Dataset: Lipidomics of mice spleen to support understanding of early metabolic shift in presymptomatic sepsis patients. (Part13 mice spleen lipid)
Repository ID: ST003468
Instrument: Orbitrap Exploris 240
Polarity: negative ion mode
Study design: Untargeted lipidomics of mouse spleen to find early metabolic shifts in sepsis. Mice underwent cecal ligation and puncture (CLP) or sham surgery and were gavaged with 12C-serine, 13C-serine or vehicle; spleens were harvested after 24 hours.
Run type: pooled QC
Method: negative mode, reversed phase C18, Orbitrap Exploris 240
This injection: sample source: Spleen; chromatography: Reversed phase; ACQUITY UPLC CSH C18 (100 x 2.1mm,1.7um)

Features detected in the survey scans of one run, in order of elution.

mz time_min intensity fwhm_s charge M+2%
595.099 14.20 6.9e5 8 - -
787.074 14.20 5.0e5 5 - -
1018.740 14.20 4.6e5 3 - -
440.889 14.20 4.2e5 6 - -
1464.206 14.20 3.8e5 33 - -
288.937 14.20 3.3e5 10 - -
1297.117 14.20 3.3e5 5 - -
1353.191 14.21 2.7e6 18 - -
1323.490 14.21 2.4e6 3 1 -
1100.273 14.21 2.3e6 3 1 62
298.047 14.21 2.2e6 4 - -
203.087 14.21 2.2e6 4 - -
1321.536 14.21 2.0e6 3 1 -
1347.322 14.21 1.5e6 5 1 -
1358.186 14.21 1.4e6 17 1 -
952.234 14.21 1.3e6 4 1 52
1321.120 14.21 1.1e6 4 - -
330.838 14.21 7.0e5 3 - -
950.164 14.21 5.9e5 5 1 50
304.914 14.21 5.6e5 14 - -
877.214 14.21 5.2e5 5 1 -
331.087 14.21 4.6e5 3 - -
315.058 14.21 4.4e5 3 - -
330.338 14.21 4.1e5 3 - -
730.179 14.21 4.0e5 5 - -
731.175 14.21 3.8e5 9 - -
1330.196 14.21 3.3e5 19 - -
1205.072 14.21 3.1e5 10 1 -
880.214 14.21 3.0e5 5 - -
1099.272 14.22 2.0e6 4 - -
1402.182 14.22 1.6e6 5 1 -
299.043 14.22 1.5e6 4 - -
1413.150 14.22 1.4e6 5 1 -
951.233 14.22 1.2e6 5 - -
671.099 14.22 1.0e6 5 1 32
1474.125 14.22 9.7e5 6 1 86
1377.242 14.22 8.2e5 2 1 63
203.074 14.22 8.2e5 5 - -
803.195 14.22 6.8e5 4 - -
1334.304 14.22 6.7e5 3 1 -
995.665 14.22 5.9e5 4 - -
330.589 14.22 5.8e5 4 - -
435.082 14.22 5.5e5 6 - -
1375.250 14.22 5.1e5 6 - -
949.163 14.22 4.6e5 14 - -
201.071 14.22 4.5e5 5 - -
227.494 14.22 4.0e5 5 - -
508.875 14.22 3.2e5 11 - -
445.084 14.23 1.9e6 4 1 29
1129.264 14.23 1.4e6 5 1 107
1401.220 14.23 1.0e6 6 - -
1427.113 14.23 9.7e5 17 1 -
1396.291 14.23 7.8e5 6 - -
1473.123 14.23 6.4e5 6 - -
1423.245 14.23 6.1e5 4 - -
1356.301 14.23 5.5e5 5 - -
729.177 14.23 5.3e5 9 - -
463.114 14.23 4.8e5 7 - -
1433.116 14.23 4.6e5 12 - -
1358.293 14.23 4.4e5 4 - -
805.194 14.23 4.3e5 4 - -
1337.267 14.25 2.1e6 6 - -
1405.185 14.25 7.8e5 6 1 53
817.157 14.25 6.6e5 6 - -
727.107 14.25 4.4e5 8 1 -
927.678 14.26 1.3e6 5 1 -
1420.244 14.26 7.9e5 6 1 -
1453.261 14.26 3.7e5 5 - -
1427.328 14.26 3.1e5 8 1 -
1412.213 14.27 1.4e6 5 - -
1410.215 14.27 8.4e5 8 - -
597.100 14.27 3.3e5 9 - -
1443.244 14.28 7.6e5 5 1 -
1432.122 14.28 5.6e5 19 - -
1243.242 14.28 4.1e5 10 1 94
1181.174 14.28 3.4e5 6 - -
893.155 14.29 2.4e6 6 - -
894.156 14.29 2.2e6 7 1 46
1162.163 14.29 1.5e6 6 - -
1361.205 14.29 8.2e5 13 1 -
1328.197 14.29 7.4e5 13 - -
1325.203 14.29 6.7e5 8 - -
1284.195 14.29 6.2e5 11 1 -
1356.190 14.30 3.2e6 16 1 -
1430.118 14.30 1.2e6 19 - -
1144.207 14.30 1.1e6 3 1 75
803.105 14.30 1.0e6 6 - -
1143.206 14.30 9.3e5 3 - -
805.104 14.30 6.4e5 8 1 24
235.926 14.30 4.8e5 11 - -
1481.141 14.30 4.3e5 5 1 -
1419.151 14.30 3.6e5 11 1 -
1257.288 14.31 1.2e6 4 1 103
1360.184 14.31 3.4e5 10 - -
1287.243 14.31 3.4e5 3 1 78
1256.145 14.31 3.2e5 3 1 -
1258.151 14.32 6.3e5 5 1 91
1185.326 14.32 4.5e5 3 1 -
1270.179 14.32 4.4e5 3 1 51
1277.211 14.33 6.4e5 5 1 65
